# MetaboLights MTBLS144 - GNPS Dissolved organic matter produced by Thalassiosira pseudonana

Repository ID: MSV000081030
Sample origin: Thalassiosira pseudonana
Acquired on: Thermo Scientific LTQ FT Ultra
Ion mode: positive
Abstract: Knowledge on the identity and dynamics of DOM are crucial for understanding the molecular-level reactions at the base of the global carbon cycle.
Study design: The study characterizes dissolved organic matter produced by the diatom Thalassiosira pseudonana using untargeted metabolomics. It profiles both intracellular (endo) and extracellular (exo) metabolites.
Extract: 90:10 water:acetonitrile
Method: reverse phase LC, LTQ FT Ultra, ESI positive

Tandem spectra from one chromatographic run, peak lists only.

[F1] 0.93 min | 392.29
m/z (Th) = 148.976,149.974,166.961,167.905,278.936,279.937,350.677
Relative intensity = 100,7,24,1,20,2,2

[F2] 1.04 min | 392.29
m/z (Th) = 149.034,149.980,166.945,167.926,260.093,260.776,278.839,279.986,350.671
Relative intensity = 100,8,24,2,3,2,18,2,2

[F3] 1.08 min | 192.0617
m/z (Th) = 85.095,145.008,145.901,146.912,149.064,149.970,150.920,152.072
Relative intensity = 2,33,2,3,2,100,62,2

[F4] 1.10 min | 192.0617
m/z (Th) = 84.939,101.046,136.108,145.020,146.043,147.010,149.937,150.954,154.866,155.976,158.928,163.091
Relative intensity = 2,1,3,44,4,2,86,100,3,3,1,1

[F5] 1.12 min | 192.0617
m/z (Th) = 85.003,135.955,144.965,145.989,148.976,149.963,150.860,154.899,156.109
Relative intensity = 3,2,46,5,4,62,100,6,4

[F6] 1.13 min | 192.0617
m/z (Th) = 85.033,136.008,144.984,146.081,149.978,150.901,154.958,155.995,162.861
Relative intensity = 3,2,44,2,62,100,6,6,1

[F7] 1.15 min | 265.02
m/z (Th) = 122.083,127.118,139.093,144.078,223.906,241.775
Relative intensity = 20,3,8,11,100,6

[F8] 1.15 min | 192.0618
m/z (Th) = 84.991,119.019,128.916,144.935,146.058,146.973,149.929,150.911,154.980,156.099,163.071,163.988,168.027
Relative intensity = 2,1,1,47,5,1,57,100,5,4,1,1,1

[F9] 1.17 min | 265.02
m/z (Th) = 122.052,127.085,139.092,144.041,156.009,223.882,241.771
Relative intensity = 48,10,27,28,1,100,6

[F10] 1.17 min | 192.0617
m/z (Th) = 85.049,119.057,129.053,131.105,145.018,146.008,147.151,149.032,149.968,150.963,154.956,156.147,164.080
Relative intensity = 2,1,1,1,45,4,2,2,66,100,4,3,2

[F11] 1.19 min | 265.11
m/z (Th) = 81.086,122.082,127.067,139.084,144.075,156.024,223.931,241.739
Relative intensity = 1,70,12,39,40,2,100,6

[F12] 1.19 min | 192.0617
m/z (Th) = 85.044,136.019,145.035,145.984,149.110,149.921,150.943,154.893,155.937,159.161
Relative intensity = 4,3,42,4,4,73,100,6,6,1

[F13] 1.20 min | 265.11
m/z (Th) = 81.062,122.052,127.102,139.011,144.052,155.973,223.922,241.780
Relative intensity = 2,100,9,29,56,2,44,2

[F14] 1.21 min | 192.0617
m/z (Th) = 85.056,105.058,135.085,136.081,144.985,145.930,149.042,149.950,150.991,151.869,155.033,155.924,164.053
Relative intensity = 2,1,1,2,31,4,3,89,100,3,2,2,2

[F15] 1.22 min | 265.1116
m/z (Th) = 81.089,122.076,127.060,139.092,144.014,156.056,223.890,241.794
Relative intensity = 2,100,8,24,56,2,19,1

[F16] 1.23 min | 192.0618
m/z (Th) = 131.864,135.868,145.004,146.090,149.006,149.925,150.953,151.915,154.868,156.120,166.120
Relative intensity = 1,1,14,2,5,100,67,8,1,1,1

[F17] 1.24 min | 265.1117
m/z (Th) = 81.101,122.057,127.109,139.094,144.057,156.043,223.868
Relative intensity = 2,100,10,27,58,2,7

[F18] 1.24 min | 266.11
m/z (Th) = 81.069,122.070,123.069,127.079,139.079,140.077,144.037,144.987,156.021,223.997,224.932
Relative intensity = 2,100,11,10,26,2,58,6,2,1,1

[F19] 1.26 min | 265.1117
m/z (Th) = 122.047,126.022,127.097,139.062,144.035,156.039,223.861
Relative intensity = 100,1,9,30,56,2,2

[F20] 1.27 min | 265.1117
m/z (Th) = 81.001,122.077,127.045,139.050,144.029,156.024
Relative intensity = 2,100,13,38,55,2

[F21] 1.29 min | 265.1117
m/z (Th) = 81.083,122.028,127.086,139.104,144.039,156.035
Relative intensity = 1,100,19,52,57,2

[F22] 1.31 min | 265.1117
m/z (Th) = 81.055,122.077,127.034,139.062,143.979,155.993
Relative intensity = 1,100,19,61,51,2

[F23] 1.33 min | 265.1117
m/z (Th) = 81.064,122.075,127.074,139.080,144.029,156.053
Relative intensity = 2,86,33,100,52,2

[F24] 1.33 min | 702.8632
m/z (Th) = 226.873,294.805,362.740,430.727,498.681,566.620,567.126,634.547
Relative intensity = 5,1,14,88,25,100,1,39

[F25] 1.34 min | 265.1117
m/z (Th) = 81.096,122.039,126.018,127.094,139.080,144.050,156.066
Relative intensity = 2,93,1,34,100,53,2

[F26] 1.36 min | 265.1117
m/z (Th) = 81.044,122.065,127.064,139.058,144.016,156.022
Relative intensity = 2,94,34,100,52,2

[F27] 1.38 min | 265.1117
m/z (Th) = 81.035,122.051,126.997,139.041,144.022,155.947
Relative intensity = 2,100,26,69,55,2

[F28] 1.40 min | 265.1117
m/z (Th) = 81.063,122.005,125.968,127.065,139.022,144.041,155.972,196.904
Relative intensity = 2,100,1,21,58,55,2,1

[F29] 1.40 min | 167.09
m/z (Th) = 81.009,122.050,125.933,139.090,140.051
Relative intensity = 1,24,15,100,5

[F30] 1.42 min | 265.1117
m/z (Th) = 81.064,122.047,127.071,139.053,144.051,156.042,223.956
Relative intensity = 1,100,19,53,53,2,1

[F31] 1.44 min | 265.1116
m/z (Th) = 81.043,122.063,127.084,139.071,144.008,156.053,235.120
Relative intensity = 1,100,15,47,58,2,1

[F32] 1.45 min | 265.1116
m/z (Th) = 81.090,122.053,127.092,139.062,144.058,156.013,235.140
Relative intensity = 1,100,17,48,60,2,1

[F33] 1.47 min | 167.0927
m/z (Th) = 122.060,125.923,139.109,139.994
Relative intensity = 27,32,100,5

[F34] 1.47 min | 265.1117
m/z (Th) = 81.063,122.073,127.085,139.066,144.064,156.009,166.029,235.050
Relative intensity = 2,100,15,41,55,3,1,2

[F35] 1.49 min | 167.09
m/z (Th) = 75.064,122.058,123.007,125.952,139.041,140.097,167.094
Relative intensity = 1,28,2,43,100,7,73

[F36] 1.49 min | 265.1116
m/z (Th) = 122.098,127.055,139.059,144.050,156.038,165.988,167.105,201.025,223.931,235.097
Relative intensity = 100,13,39,59,3,4,2,2,1,2

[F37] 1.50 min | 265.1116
m/z (Th) = 81.038,122.066,127.059,139.060,144.044,155.973,165.995,167.050,201.076,223.978,237.066
Relative intensity = 2,100,13,40,57,3,5,2,2,2,2

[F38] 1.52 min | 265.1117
m/z (Th) = 81.040,122.062,127.042,139.055,144.018,156.071,166.025,167.050,201.114,219.152,223.974,235.014,237.085
Relative intensity = 1,100,12,40,55,2,7,5,3,1,1,1,3

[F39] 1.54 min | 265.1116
m/z (Th) = 81.056,122.044,127.072,139.049,144.045,156.121,166.031,167.010,201.154,219.045,222.919,223.923,235.113,237.159
Relative intensity = 2,100,12,39,60,2,6,6,3,2,1,2,2,4

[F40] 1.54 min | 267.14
m/z (Th) = 122.069,123.087,124.074,139.095,144.039,145.056,204.094,209.096,221.067,222.150,237.136,238.117,239.136,240.068
Relative intensity = 52,8,9,13,9,3,5,22,10,8,100,10,76,6

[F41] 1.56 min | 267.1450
m/z (Th) = 122.024,123.072,124.053,139.044,144.079,192.134,204.158,209.124,221.168,222.126,237.146,238.119,239.140,240.094
Relative intensity = 46,7,7,11,3,3,6,24,8,9,100,12,72,8

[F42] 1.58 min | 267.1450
m/z (Th) = 122.073,123.053,124.067,139.094,192.127,204.079,209.127,210.138,221.076,222.100,237.068,238.128,239.063,240.068
Relative intensity = 44,6,9,13,3,5,23,2,9,8,100,10,74,7

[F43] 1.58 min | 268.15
m/z (Th) = 122.036,123.056,124.057,139.053,150.062,192.116,204.130,209.084,221.130,222.086,237.126,238.155,239.117,240.115
Relative intensity = 45,6,8,11,2,3,5,24,9,9,100,15,73,10

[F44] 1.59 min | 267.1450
m/z (Th) = 122.041,123.043,124.044,139.095,192.114,204.095,209.116,210.128,221.133,222.091,237.130,238.069,239.124,240.131
Relative intensity = 44,5,7,10,3,6,23,3,10,10,100,11,80,9

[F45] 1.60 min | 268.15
m/z (Th) = 122.077,123.045,124.097,139.066,192.091,204.068,209.115,210.099,221.125,222.130,237.086,238.152,239.109,240.129
Relative intensity = 46,7,8,10,3,6,22,3,10,9,100,17,78,13

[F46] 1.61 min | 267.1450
m/z (Th) = 122.037,123.087,124.064,139.040,150.078,192.147,204.066,209.151,221.169,222.120,237.127,238.151,239.106,240.166
Relative intensity = 45,5,8,10,2,3,6,24,11,9,100,10,73,6

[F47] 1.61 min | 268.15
m/z (Th) = 122.016,123.056,124.034,139.060,192.115,204.133,209.124,210.110,221.113,222.139,237.156,238.118,239.131,240.116
Relative intensity = 43,6,7,10,3,6,24,3,8,8,100,15,77,11

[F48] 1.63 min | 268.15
m/z (Th) = 122.031,123.097,124.035,139.061,192.092,204.107,209.105,210.163,221.115,222.093,237.142,238.164,239.117,240.081
Relative intensity = 43,5,8,10,3,6,21,3,10,9,100,15,76,10

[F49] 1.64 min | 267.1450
m/z (Th) = 122.039,123.066,124.038,139.048,192.149,204.142,209.085,219.140,221.173,222.081,237.139,238.161,239.169,240.122
Relative intensity = 46,5,7,9,3,7,22,2,9,9,100,12,72,9

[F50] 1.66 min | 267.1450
m/z (Th) = 122.107,123.012,124.092,139.072,150.076,204.059,209.126,210.113,221.080,222.106,237.096,238.152,239.081,240.085
Relative intensity = 46,6,8,10,2,7,21,2,8,8,100,11,73,9

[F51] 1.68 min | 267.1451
m/z (Th) = 122.036,123.072,124.071,139.116,192.078,204.110,209.113,210.212,221.121,222.071,237.102,238.134,239.124,240.092
Relative intensity = 46,5,9,10,3,6,23,2,10,8,100,11,82,10

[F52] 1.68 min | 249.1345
m/z (Th) = 122.060,123.040,124.047,150.080,178.066,186.034,203.045,204.092,206.832,208.893,219.070,220.097,221.092,222.120
Relative intensity = 18,6,7,4,4,4,13,33,11,6,32,4,100,11

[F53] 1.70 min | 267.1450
m/z (Th) = 122.073,123.041,124.074,139.092,204.114,209.097,210.100,219.147,221.065,222.085,237.112,238.114,239.138,240.065
Relative intensity = 48,6,7,11,6,21,3,2,11,8,100,12,78,7

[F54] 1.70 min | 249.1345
m/z (Th) = 122.074,123.055,124.111,150.021,164.060,186.101,203.169,204.073,206.908,208.907,219.074,220.200,221.125,222.153
Relative intensity = 17,5,7,4,3,4,14,30,12,7,38,5,100,9

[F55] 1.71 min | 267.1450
m/z (Th) = 122.087,123.058,124.071,139.102,192.125,204.064,209.092,210.135,221.056,222.113,237.119,238.085,239.131,240.037
Relative intensity = 46,6,8,10,2,7,22,3,9,8,100,11,77,8

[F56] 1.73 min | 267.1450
m/z (Th) = 122.090,123.043,124.106,139.126,192.063,204.114,209.133,210.201,221.166,222.116,237.135,238.097,239.108,240.053
Relative intensity = 47,8,10,11,4,6,22,3,10,8,100,14,74,9

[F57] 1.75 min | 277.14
m/z (Th) = 127.083,128.071,139.076,139.972,151.055,152.034,234.918
Relative intensity = 32,2,100,5,32,2,1

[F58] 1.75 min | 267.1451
m/z (Th) = 122.041,123.094,124.065,139.045,192.134,204.104,209.125,221.068,222.065,237.081,238.128,239.072,240.080,267.143
Relative intensity = 50,8,10,11,3,6,22,11,10,100,12,75,6,4

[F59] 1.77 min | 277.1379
m/z (Th) = 127.042,128.094,139.049,140.051,151.079,152.044
Relative intensity = 31,1,100,5,30,1

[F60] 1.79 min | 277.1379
m/z (Th) = 127.073,128.027,139.061,140.072,151.087,152.074,277.137
Relative intensity = 33,1,100,6,32,1,3

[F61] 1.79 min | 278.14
m/z (Th) = 127.059,128.039,139.070,139.996,151.031,152.020
Relative intensity = 32,2,100,7,27,3

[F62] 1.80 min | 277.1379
m/z (Th) = 127.053,127.962,139.063,139.990,151.039,152.057,277.135
Relative intensity = 31,1,100,6,28,1,4

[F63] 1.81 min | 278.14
m/z (Th) = 127.087,127.972,139.101,140.014,151.024,152.140
Relative intensity = 33,2,100,7,28,3

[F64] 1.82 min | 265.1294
m/z (Th) = 122.089,139.094,144.041,167.108,168.028,184.037,202.107,219.078
Relative intensity = 6,6,2,100,3,1,25,16

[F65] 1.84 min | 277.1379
m/z (Th) = 127.100,128.075,139.035,140.037,151.020,152.020,234.850
Relative intensity = 32,2,100,5,31,3,2

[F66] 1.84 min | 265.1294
m/z (Th) = 122.056,139.072,144.072,167.106,168.033,202.118,219.135,237.089
Relative intensity = 7,8,3,100,3,21,15,3

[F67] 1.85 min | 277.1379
m/z (Th) = 127.071,127.959,139.052,140.018,151.039,152.020,234.871
Relative intensity = 30,1,100,4,32,2,3

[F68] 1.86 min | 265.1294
m/z (Th) = 122.045,139.087,144.030,167.105,168.047,202.065,219.085,220.082,235.031,237.101,238.078
Relative intensity = 8,12,3,100,6,6,6,1,2,14,1

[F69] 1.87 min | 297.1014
m/z (Th) = 122.089,123.059,167.049,188.105,205.157,221.028,233.097,250.070,251.075,252.031,261.034,262.039,269.054,270.114
Relative intensity = 100,9,8,17,8,7,23,7,13,14,11,13,72,10

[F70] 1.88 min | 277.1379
m/z (Th) = 127.064,128.142,139.040,140.035,151.044,152.018,173.125,201.069,234.889
Relative intensity = 31,1,100,4,31,2,1,1,5

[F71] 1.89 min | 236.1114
m/z (Th) = 85.044,126.967,152.078,153.025,176.986,179.142,191.986,194.061,195.058,202.146,209.047
Relative intensity = 3,2,100,8,6,2,2,41,8,2,2

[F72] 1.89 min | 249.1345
m/z (Th) = 122.044,123.046,124.047,164.137,176.125,203.137,204.100,205.043,206.852,208.850,219.054,220.120,221.068,222.096
Relative intensity = 12,5,7,3,3,5,31,3,6,3,22,4,100,10

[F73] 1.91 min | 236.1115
m/z (Th) = 85.065,150.944,151.997,153.044,176.990,179.037,190.001,191.021,194.065,194.900,203.153,207.144,218.998,236.109
Relative intensity = 3,1,73,3,5,1,1,2,29,4,1,1,1,100

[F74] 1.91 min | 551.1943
m/z (Th) = 217.058,218.023,363.108,364.073,491.034
Relative intensity = 17,1,100,14,3

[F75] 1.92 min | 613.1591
m/z (Th) = 208.972,210.964,231.004,235.057,288.066,337.094,355.033,408.995,466.108,484.030,538.043,566.975
Relative intensity = 1,2,2,1,4,1,100,6,15,65,3,5

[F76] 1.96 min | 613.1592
m/z (Th) = 211.018,231.054,234.918,288.047,322.021,355.029,356.073,390.926,409.152,466.022,484.031,484.999,538.091,567.012
Relative intensity = 2,2,1,3,1,100,2,1,7,16,63,2,3,15

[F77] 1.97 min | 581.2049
m/z (Th) = 217.056,218.062,359.116,363.140,364.088,387.064,390.134,405.144,406.159,434.925,449.111,521.131,522.105,533.725
Relative intensity = 33,2,10,100,15,3,3,15,3,2,6,33,7,3

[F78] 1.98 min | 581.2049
m/z (Th) = 217.043,218.084,359.064,363.091,364.097,390.157,405.185,406.160,449.031,450.073,521.154,522.134,533.896,534.975
Relative intensity = 32,3,17,100,12,6,9,4,5,3,27,7,4,5

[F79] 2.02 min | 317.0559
m/z (Th) = 169.003,213.020,227.014,243.053,255.001,270.982,271.988,288.961,290.004
Relative intensity = 10,3,4,7,7,100,10,13,1

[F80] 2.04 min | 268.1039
m/z (Th) = 122.057,124.035,132.038,136.021,136.960,139.082,209.081,221.042,222.083,226.887,231.994,237.083,238.151,239.081
Relative intensity = 7,3,20,100,7,2,3,3,2,10,2,16,3,14

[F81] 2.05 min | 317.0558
m/z (Th) = 169.062,183.076,213.085,227.016,242.948,252.033,254.959,270.070,270.958,271.997,288.901,290.027
Relative intensity = 10,1,3,4,9,1,8,1,100,11,12,1

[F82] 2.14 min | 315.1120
m/z (Th) = 122.080,131.040,138.074,139.145,167.096,185.072,221.082,233.144,249.154,250.208,251.058,252.108,269.104,270.046
Relative intensity = 5,1,1,20,27,1,3,2,3,2,100,2,98,1

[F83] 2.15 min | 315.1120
m/z (Th) = 122.021,131.012,137.041,138.096,139.092,167.105,184.965,221.079,249.038,250.086,251.078,252.044,269.104,270.113
Relative intensity = 6,2,1,2,23,28,2,3,3,1,100,4,100,3

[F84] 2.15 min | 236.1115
m/z (Th) = 85.079,145.957,152.011,152.972,177.059,179.148,191.042,194.028,194.989,202.060
Relative intensity = 2,1,100,8,7,3,2,46,9,3

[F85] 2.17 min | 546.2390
m/z (Th) = 171.036,176.832,188.989,269.148,287.049,298.999,304.763,317.021,334.742,340.746,365.018,382.162,382.785,511.020
Relative intensity = 12,6,100,6,21,4,19,21,52,24,33,21,44,20

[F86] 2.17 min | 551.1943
m/z (Th) = 217.032,218.132,363.131,364.104,405.084,406.008,491.141
Relative intensity = 41,2,27,4,100,18,1

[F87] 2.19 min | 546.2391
m/z (Th) = 171.002,189.015,269.030,287.032,298.975,304.857,317.020,333.679,334.769,341.124,364.983,381.932,382.714,510.986
Relative intensity = 20,100,4,16,3,11,49,6,80,6,40,7,32,54

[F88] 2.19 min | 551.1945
m/z (Th) = 217.014,218.179,357.187,363.078,364.148,405.070,406.097,491.201,506.097,508.025,514.015,514.957,551.201
Relative intensity = 54,4,2,100,11,93,13,1,1,1,3,1,4

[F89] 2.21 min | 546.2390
m/z (Th) = 170.989,188.952,287.044,299.137,304.831,317.033,333.834,334.708,340.997,364.999,382.326,382.896,474.960,510.999
Relative intensity = 14,100,14,5,7,59,6,90,11,40,21,13,6,69

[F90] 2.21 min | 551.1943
m/z (Th) = 217.071,218.139,357.143,363.076,364.204,405.086,406.133,446.984,461.185,471.057,507.956,509.163,510.016,514.025
Relative intensity = 42,3,2,100,14,77,17,2,2,1,2,3,4,3

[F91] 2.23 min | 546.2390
m/z (Th) = 171.103,189.142,269.161,287.006,317.044,334.113,334.856,340.791,364.947,381.972,503.701,504.520,510.062,511.030
Relative intensity = 15,100,10,17,59,17,89,14,52,11,14,21,9,59
